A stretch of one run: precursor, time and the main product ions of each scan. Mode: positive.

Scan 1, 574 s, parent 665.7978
81.030 (528), 85.101 (471), 113.130 (425), 146.113 (425), 215.154 (413), 247.826 (551), 306.213 (528), 341.288 (402), 371.252 (471), 385.235 (425), 467.325 (632), 487.328 (402), 554.374 (517), 648.627 (448), 654.654 (436), 662.511 (425), 663.468 (999), 663.606 (689)

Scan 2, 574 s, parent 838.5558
101.093 (113), 117.084 (134), 309.282 (183), 351.226 (204), 424.246 (113), 553.360 (125), 581.302 (116), 750.998 (134), 819.052 (125), 834.566 (122), 834.610 (125), 835.041 (113), 835.582 (268), 836.076 (165), 836.561 (189), 836.613 (347), 837.050 (174), 838.554 (999)

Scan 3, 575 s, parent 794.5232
133.087 (129), 291.213 (136), 309.287 (115), 363.917 (82), 395.277 (85), 452.984 (89), 525.366 (85), 621.510 (101), 625.308 (92), 733.483 (82), 790.538 (167), 791.004 (143), 791.542 (383), 791.611 (143), 792.043 (155), 792.530 (146), 792.601 (235), 794.531 (999)

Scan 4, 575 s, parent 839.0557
117.093 (147), 223.117 (127), 291.217 (143), 307.257 (215), 551.276 (143), 569.380 (119), 586.350 (115), 622.766 (143), 668.135 (143), 774.472 (151), 795.508 (171), 803.122 (131), 834.485 (175), 835.551 (354), 836.077 (127), 836.494 (203), 836.588 (223), 839.059 (999)

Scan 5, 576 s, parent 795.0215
117.088 (75), 155.075 (63), 211.135 (56), 281.144 (80), 309.245 (59), 310.284 (78), 601.373 (86), 627.410 (63), 791.083 (61), 791.161 (77), 791.553 (216), 792.039 (170), 792.539 (103), 792.633 (59), 792.999 (100), 793.052 (132), 793.401 (69), 795.026 (999)

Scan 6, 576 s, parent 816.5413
101.096 (112), 131.080 (117), 263.770 (90), 307.258 (87), 308.268 (197), 309.270 (168), 537.307 (92), 612.427 (102), 759.499 (87), 812.566 (102), 813.553 (129), 813.622 (100), 813.655 (109), 814.021 (90), 814.547 (311), 814.597 (209), 814.851 (117), 816.539 (999)

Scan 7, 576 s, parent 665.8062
166.128 (780), 175.136 (602), 195.153 (684), 215.146 (684), 232.163 (411), 255.159 (835), 322.708 (424), 345.245 (465), 428.238 (411), 439.202 (999), 445.283 (575), 479.213 (479), 516.379 (452), 640.727 (493), 649.671 (547), 662.432 (452), 663.467 (821), 663.587 (889)

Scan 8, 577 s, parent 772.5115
214.155 (139), 307.266 (188), 309.281 (200), 425.160 (114), 487.314 (155), 518.423 (135), 570.709 (139), 669.163 (204), 738.829 (143), 768.277 (126), 768.508 (122), 769.517 (249), 769.578 (249), 770.006 (126), 770.510 (265), 770.542 (245), 770.693 (118), 772.509 (999)

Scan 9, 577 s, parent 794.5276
135.113 (47), 167.064 (47), 177.044 (49), 204.154 (46), 308.266 (49), 309.277 (104), 310.271 (50), 422.433 (55), 459.323 (50), 540.377 (62), 791.025 (80), 791.520 (86), 791.550 (72), 791.864 (46), 792.062 (134), 792.508 (101), 792.564 (120), 794.523 (999)

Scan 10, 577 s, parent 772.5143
203.065 (62), 307.261 (126), 309.284 (90), 310.210 (57), 310.284 (131), 476.496 (53), 693.455 (67), 697.314 (71), 710.231 (59), 769.003 (53), 769.060 (60), 769.395 (83), 769.517 (101), 769.557 (95), 770.025 (131), 770.501 (80), 770.553 (98), 772.515 (999)

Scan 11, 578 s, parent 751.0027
99.117 (132), 117.095 (142), 207.136 (147), 283.267 (142), 311.289 (198), 367.208 (137), 418.829 (147), 433.262 (142), 469.297 (142), 614.397 (162), 656.856 (172), 691.984 (228), 747.504 (238), 748.523 (233), 748.600 (142), 748.775 (142), 749.016 (238), 751.005 (999)

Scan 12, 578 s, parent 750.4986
81.013 (44), 108.086 (45), 117.089 (52), 174.126 (44), 209.136 (44), 307.267 (87), 309.282 (112), 501.041 (41), 739.506 (48), 746.524 (67), 746.702 (80), 747.012 (92), 747.504 (49), 747.526 (59), 748.021 (201), 748.553 (103), 748.834 (52), 750.498 (999)

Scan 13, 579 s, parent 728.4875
165.093 (97), 215.141 (89), 256.119 (79), 264.216 (76), 268.933 (102), 307.262 (102), 309.266 (183), 322.224 (81), 411.269 (84), 415.209 (86), 707.646 (86), 724.737 (97), 725.487 (193), 725.597 (104), 725.837 (114), 725.996 (94), 726.476 (125), 728.482 (999)

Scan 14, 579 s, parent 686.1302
79.066 (179), 87.082 (167), 115.072 (196), 116.089 (179), 185.115 (208), 271.131 (196), 349.198 (208), 403.249 (202), 447.308 (219), 668.122 (173), 678.458 (254), 679.610 (196), 680.455 (243), 681.425 (185), 683.508 (445), 684.093 (167), 684.451 (381), 686.131 (999)

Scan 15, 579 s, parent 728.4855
229.144 (81), 306.181 (72), 307.259 (185), 311.326 (88), 463.344 (104), 588.520 (75), 647.396 (75), 709.703 (75), 724.499 (122), 725.491 (93), 725.530 (81), 725.582 (77), 725.984 (104), 726.500 (115), 726.574 (93), 726.617 (84), 726.984 (129), 728.481 (999)

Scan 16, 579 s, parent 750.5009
89.057 (47), 171.121 (47), 177.112 (44), 309.282 (103), 330.067 (44), 418.302 (61), 685.443 (49), 746.762 (49), 747.006 (71), 747.055 (48), 747.143 (45), 747.506 (89), 747.542 (156), 748.014 (92), 748.496 (103), 748.548 (157), 748.668 (49), 750.499 (999)

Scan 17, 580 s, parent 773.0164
97.067 (103), 124.086 (88), 173.081 (106), 307.261 (88), 309.282 (97), 349.208 (97), 511.325 (88), 515.357 (109), 564.328 (112), 648.663 (121), 754.010 (139), 769.031 (97), 769.508 (296), 769.889 (103), 770.509 (160), 770.593 (253), 771.007 (106), 773.018 (999)

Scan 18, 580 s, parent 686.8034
175.129 (78), 181.087 (95), 225.075 (99), 244.174 (93), 283.165 (68), 301.192 (70), 349.204 (68), 403.249 (99), 437.778 (63), 519.612 (70), 568.158 (97), 630.484 (65), 683.529 (101), 684.467 (304), 684.556 (70), 684.960 (215), 685.277 (72), 686.803 (999)

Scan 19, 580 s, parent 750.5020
101.079 (35), 224.167 (51), 265.130 (36), 309.283 (56), 471.438 (34), 527.242 (40), 613.397 (36), 701.953 (52), 746.523 (38), 746.999 (66), 747.323 (44), 747.471 (40), 747.523 (35), 747.894 (51), 748.034 (40), 748.522 (182), 748.636 (42), 750.499 (999)

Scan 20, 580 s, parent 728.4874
176.142 (77), 263.242 (71), 305.200 (75), 307.263 (107), 309.277 (136), 470.296 (96), 612.428 (94), 685.390 (82), 690.463 (73), 697.457 (71), 724.278 (77), 724.501 (86), 725.491 (94), 725.790 (105), 725.979 (86), 726.499 (262), 726.886 (69), 728.485 (999)

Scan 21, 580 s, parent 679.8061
137.109 (461), 217.096 (439), 225.147 (483), 248.161 (384), 273.183 (406), 307.246 (384), 344.899 (439), 387.239 (450), 445.282 (428), 496.811 (538), 515.327 (505), 669.951 (472), 676.488 (746), 676.783 (988), 677.128 (626), 677.355 (472), 677.457 (999), 677.821 (384)

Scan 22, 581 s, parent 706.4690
124.089 (82), 210.068 (87), 240.148 (67), 285.211 (72), 285.260 (69), 291.855 (72), 307.269 (76), 308.228 (85), 309.283 (206), 338.246 (76), 391.250 (93), 512.671 (72), 602.997 (76), 679.440 (74), 703.482 (173), 704.151 (76), 704.560 (76), 706.472 (999)

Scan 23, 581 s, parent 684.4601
115.070 (148), 157.141 (139), 292.017 (130), 307.261 (187), 357.207 (148), 380.754 (139), 399.254 (169), 401.200 (195), 403.246 (191), 680.476 (248), 680.509 (508), 680.961 (360), 681.015 (999), 681.457 (235), 681.508 (647), 681.566 (143), 682.012 (235), 682.333 (156)

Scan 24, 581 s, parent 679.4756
81.030 (510), 253.134 (286), 267.174 (419), 273.190 (245), 282.147 (286), 292.240 (224), 389.254 (265), 400.267 (419), 408.259 (426), 437.288 (370), 496.839 (419), 525.369 (272), 609.737 (259), 652.903 (224), 676.788 (545), 677.130 (999), 677.477 (566), 677.795 (482)

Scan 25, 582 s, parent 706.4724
137.062 (58), 183.116 (68), 239.245 (64), 252.830 (74), 261.184 (62), 310.289 (99), 331.204 (80), 334.199 (62), 410.225 (62), 621.915 (74), 695.481 (113), 703.508 (125), 703.823 (134), 703.994 (99), 704.149 (76), 704.493 (218), 704.687 (74), 706.476 (999)

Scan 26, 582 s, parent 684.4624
117.088 (137), 233.172 (106), 247.152 (96), 307.273 (140), 351.247 (114), 365.268 (101), 403.251 (163), 429.293 (114), 525.360 (109), 564.388 (111), 681.014 (549), 681.192 (104), 681.336 (111), 681.520 (500), 681.969 (114), 681.995 (111), 682.460 (173), 684.459 (999)

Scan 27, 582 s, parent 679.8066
115.078 (317), 185.111 (329), 215.146 (305), 267.844 (360), 272.178 (256), 313.196 (219), 360.741 (268), 379.737 (219), 408.268 (353), 409.259 (268), 458.316 (268), 496.318 (274), 503.312 (250), 545.363 (238), 676.499 (353), 676.787 (646), 677.117 (536), 677.461 (999)

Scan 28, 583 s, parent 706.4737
175.140 (52), 217.105 (52), 267.197 (53), 271.204 (49), 307.268 (50), 309.203 (52), 309.280 (76), 376.252 (54), 397.251 (49), 589.711 (54), 670.969 (50), 703.471 (82), 703.551 (75), 703.989 (116), 704.430 (54), 704.490 (158), 704.683 (90), 706.473 (999)

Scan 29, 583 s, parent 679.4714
99.083 (587), 117.089 (666), 175.133 (570), 215.148 (447), 233.174 (464), 247.156 (473), 305.869 (508), 311.336 (500), 409.280 (430), 429.272 (552), 438.286 (456), 496.829 (430), 671.466 (482), 676.530 (535), 676.792 (622), 677.127 (999), 677.446 (692), 677.788 (657)

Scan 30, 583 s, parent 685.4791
117.093 (417), 176.068 (351), 189.005 (428), 233.178 (384), 251.133 (384), 287.105 (351), 309.280 (373), 399.762 (439), 445.287 (428), 447.297 (615), 547.843 (461), 632.949 (373), 681.520 (428), 681.819 (362), 682.005 (527), 682.468 (845), 682.979 (779), 683.455 (999)

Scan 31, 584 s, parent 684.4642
153.084 (151), 306.214 (181), 307.256 (220), 309.283 (155), 311.299 (146), 325.229 (194), 387.242 (172), 439.323 (142), 460.653 (211), 487.331 (146), 545.369 (241), 680.146 (202), 680.520 (293), 681.021 (848), 681.515 (999), 682.000 (254), 682.415 (155), 684.458 (882)

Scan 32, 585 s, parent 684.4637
117.091 (129), 215.147 (63), 244.160 (60), 248.177 (54), 319.223 (49), 389.256 (59), 403.240 (71), 479.814 (49), 632.427 (75), 669.940 (63), 679.476 (48), 680.505 (69), 681.012 (357), 681.472 (113), 681.532 (151), 682.006 (48), 682.477 (105), 684.464 (999)

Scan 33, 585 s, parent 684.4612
117.091 (112), 215.141 (127), 244.167 (115), 313.197 (84), 368.234 (103), 403.377 (88), 447.263 (98), 563.380 (96), 679.468 (127), 680.476 (122), 680.512 (136), 680.814 (98), 681.012 (715), 681.513 (162), 682.027 (217), 682.472 (127), 682.685 (88), 684.458 (999)

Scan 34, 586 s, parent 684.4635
248.158 (94), 295.174 (115), 305.885 (141), 306.209 (91), 325.232 (94), 332.233 (99), 390.260 (89), 487.348 (89), 579.682 (128), 612.418 (94), 680.504 (128), 680.904 (102), 681.015 (678), 681.512 (243), 681.793 (188), 682.007 (203), 682.533 (104), 684.463 (999)

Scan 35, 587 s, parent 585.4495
90.975 (34), 157.912 (40), 174.083 (64), 278.771 (38), 287.136 (37), 306.286 (67), 308.293 (112), 327.309 (38), 392.155 (35), 529.389 (62), 534.344 (41), 558.008 (41), 569.454 (35), 582.463 (37), 583.287 (94), 583.341 (34), 583.387 (58), 585.445 (999)

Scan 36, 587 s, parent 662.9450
108.087 (132), 116.110 (200), 137.108 (125), 186.123 (111), 242.826 (111), 273.196 (132), 298.877 (118), 383.133 (175), 411.357 (114), 416.943 (114), 494.570 (128), 495.322 (143), 497.274 (136), 659.468 (121), 660.436 (168), 660.516 (153), 661.417 (139), 662.951 (999)

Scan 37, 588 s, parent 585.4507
117.092 (47), 181.067 (44), 263.155 (64), 270.324 (44), 280.153 (53), 283.286 (45), 306.277 (108), 349.965 (61), 351.966 (53), 434.286 (47), 475.989 (47), 501.355 (45), 530.387 (57), 559.034 (62), 582.305 (59), 583.254 (85), 583.378 (74), 585.452 (999)

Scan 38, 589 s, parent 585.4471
125.087 (35), 141.064 (33), 173.152 (43), 207.019 (36), 233.045 (41), 241.943 (39), 269.133 (45), 279.281 (35), 305.298 (33), 306.275 (40), 307.283 (52), 347.012 (34), 529.387 (38), 558.003 (51), 566.488 (43), 583.299 (47), 583.379 (52), 585.453 (999)

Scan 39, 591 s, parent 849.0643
117.093 (191), 133.088 (177), 283.272 (239), 309.280 (445), 772.511 (177), 811.056 (177), 845.050 (177), 845.077 (201), 845.573 (253), 845.646 (177), 846.024 (182), 846.072 (234), 846.165 (177), 846.565 (999), 846.709 (206), 847.071 (507), 847.552 (564), 849.066 (976)

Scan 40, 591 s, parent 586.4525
74.936 (232), 163.151 (323), 167.947 (232), 193.075 (272), 289.164 (262), 290.930 (232), 308.293 (283), 329.958 (505), 338.202 (374), 357.184 (353), 361.272 (252), 529.412 (333), 558.027 (323), 558.999 (242), 581.268 (262), 583.381 (303), 584.377 (333), 586.448 (999)

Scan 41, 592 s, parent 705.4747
99.077 (219), 203.053 (123), 228.149 (111), 231.155 (173), 409.264 (158), 414.297 (115), 487.323 (158), 493.334 (115), 573.366 (115), 640.496 (142), 687.126 (258), 691.406 (131), 701.562 (119), 702.477 (280), 703.365 (154), 703.502 (227), 703.555 (234), 705.479 (999)

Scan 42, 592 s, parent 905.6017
227.202 (145), 309.274 (248), 351.223 (122), 590.248 (110), 688.426 (116), 782.007 (122), 817.555 (170), 826.558 (192), 827.051 (132), 848.043 (110), 901.606 (119), 901.717 (138), 902.089 (261), 902.604 (364), 903.068 (251), 903.117 (239), 903.605 (305), 905.606 (999)

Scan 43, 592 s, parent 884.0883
109.101 (95), 113.135 (101), 283.268 (208), 309.276 (137), 310.282 (128), 311.284 (140), 321.865 (98), 681.292 (98), 718.927 (92), 745.807 (131), 846.942 (92), 880.077 (220), 880.515 (113), 880.592 (162), 881.103 (205), 881.597 (220), 882.126 (104), 884.089 (999)

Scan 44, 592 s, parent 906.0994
309.275 (153), 797.040 (79), 807.193 (82), 825.042 (67), 826.051 (73), 826.553 (303), 827.041 (171), 827.560 (84), 847.888 (75), 883.584 (90), 892.595 (69), 902.605 (253), 902.916 (73), 902.985 (105), 903.101 (201), 903.603 (73), 904.109 (176), 906.097 (999)

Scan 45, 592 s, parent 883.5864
183.098 (61), 224.175 (61), 283.259 (87), 309.279 (330), 685.452 (63), 720.827 (59), 771.013 (59), 804.550 (69), 820.359 (65), 879.545 (104), 879.604 (163), 880.085 (126), 880.598 (117), 881.069 (130), 881.468 (69), 881.597 (121), 881.667 (191), 883.585 (999)

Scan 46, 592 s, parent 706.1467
81.028 (75), 101.103 (71), 123.047 (85), 217.105 (91), 273.189 (135), 277.173 (94), 293.190 (89), 380.241 (78), 435.284 (71), 602.747 (71), 607.930 (117), 702.991 (80), 703.474 (188), 703.549 (119), 703.823 (94), 703.978 (114), 704.476 (101), 706.146 (999)

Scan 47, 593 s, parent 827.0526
158.964 (171), 283.267 (186), 309.279 (223), 310.279 (223), 375.936 (181), 418.240 (228), 541.369 (217), 564.038 (186), 822.904 (497), 823.234 (528), 823.561 (512), 823.616 (228), 824.062 (357), 824.531 (310), 824.581 (207), 825.038 (300), 825.522 (212), 827.051 (999)

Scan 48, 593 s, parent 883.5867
217.105 (85), 253.103 (69), 283.267 (71), 309.282 (151), 799.543 (85), 802.531 (80), 803.519 (93), 804.542 (84), 804.579 (107), 879.585 (139), 880.057 (66), 880.098 (79), 880.560 (117), 880.651 (62), 881.108 (199), 881.605 (229), 881.687 (77), 883.589 (999)

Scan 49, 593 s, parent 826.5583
283.259 (71), 309.283 (88), 342.249 (71), 484.388 (75), 592.395 (78), 822.243 (76), 822.566 (403), 822.615 (132), 822.900 (127), 823.029 (104), 823.230 (121), 823.531 (145), 823.646 (76), 824.063 (108), 824.529 (216), 824.580 (164), 825.034 (172), 826.553 (999)

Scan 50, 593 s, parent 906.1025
201.167 (87), 309.279 (119), 310.286 (122), 818.538 (103), 824.546 (168), 826.554 (241), 827.057 (143), 827.552 (101), 886.530 (124), 892.568 (89), 902.115 (133), 902.557 (98), 902.607 (124), 903.102 (157), 903.567 (98), 903.627 (136), 904.116 (101), 906.098 (999)

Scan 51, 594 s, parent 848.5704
117.093 (241), 247.102 (124), 259.247 (110), 265.250 (127), 283.197 (124), 310.284 (127), 329.900 (107), 760.493 (158), 795.894 (121), 796.171 (131), 844.552 (193), 845.084 (145), 845.560 (107), 846.060 (207), 846.559 (327), 846.604 (296), 847.054 (131), 848.565 (999)

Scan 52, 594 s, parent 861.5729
234.199 (44), 283.263 (67), 309.280 (155), 395.357 (52), 432.276 (53), 664.140 (42), 782.521 (112), 783.021 (60), 783.518 (43), 857.556 (107), 858.061 (83), 858.580 (46), 858.803 (47), 859.085 (199), 859.232 (44), 859.537 (41), 859.589 (143), 861.576 (999)

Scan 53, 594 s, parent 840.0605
204.159 (64), 217.105 (64), 283.267 (172), 289.209 (66), 309.281 (120), 313.136 (70), 409.279 (78), 574.309 (82), 812.530 (64), 836.062 (70), 836.532 (76), 836.626 (84), 837.072 (210), 837.518 (98), 837.558 (126), 837.633 (116), 838.072 (116), 840.064 (999)

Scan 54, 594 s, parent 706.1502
99.079 (88), 302.214 (88), 336.720 (65), 380.237 (58), 496.332 (66), 506.343 (63), 563.377 (56), 637.923 (73), 697.384 (68), 702.459 (80), 703.110 (66), 703.447 (134), 703.496 (200), 703.549 (73), 703.930 (56), 703.987 (95), 704.468 (58), 706.147 (999)

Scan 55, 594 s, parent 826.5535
177.114 (56), 283.264 (78), 309.276 (131), 482.322 (59), 670.898 (64), 822.228 (93), 822.503 (75), 822.560 (321), 822.913 (158), 823.046 (106), 823.153 (65), 823.210 (137), 823.571 (111), 823.916 (82), 824.079 (132), 824.552 (214), 825.024 (79), 826.555 (999)

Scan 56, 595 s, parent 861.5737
254.141 (29), 309.279 (159), 311.274 (33), 342.001 (31), 781.012 (37), 782.516 (38), 783.014 (55), 783.524 (41), 784.504 (33), 826.551 (33), 857.566 (89), 857.877 (40), 858.058 (38), 858.103 (42), 858.583 (109), 859.085 (114), 859.590 (202), 861.574 (999)

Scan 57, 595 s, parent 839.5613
224.040 (63), 283.268 (90), 309.288 (234), 310.284 (137), 609.493 (63), 676.805 (84), 768.255 (79), 805.042 (90), 805.536 (65), 835.552 (105), 836.059 (105), 836.566 (109), 837.073 (184), 837.431 (68), 837.588 (100), 837.641 (104), 838.056 (90), 839.556 (999)

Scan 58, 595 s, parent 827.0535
111.079 (59), 215.152 (66), 309.280 (266), 360.263 (59), 446.274 (57), 513.342 (60), 700.247 (64), 793.538 (60), 795.527 (72), 823.233 (110), 823.437 (60), 823.569 (112), 823.997 (71), 824.082 (145), 824.548 (236), 825.041 (219), 825.549 (136), 827.060 (999)

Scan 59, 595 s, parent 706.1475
108.084 (44), 186.124 (33), 273.184 (39), 389.249 (35), 407.997 (32), 442.811 (32), 565.232 (32), 609.409 (39), 639.483 (32), 664.026 (37), 687.152 (65), 698.961 (35), 701.986 (38), 702.445 (38), 702.989 (41), 703.496 (74), 704.504 (52), 706.147 (999)

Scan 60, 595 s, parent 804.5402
309.280 (84), 310.287 (97), 365.992 (58), 400.318 (67), 573.747 (58), 639.477 (113), 644.131 (62), 678.463 (72), 706.495 (70), 722.492 (63), 800.538 (88), 801.046 (84), 801.522 (120), 802.056 (111), 802.507 (97), 802.576 (118), 803.017 (123), 804.541 (999)
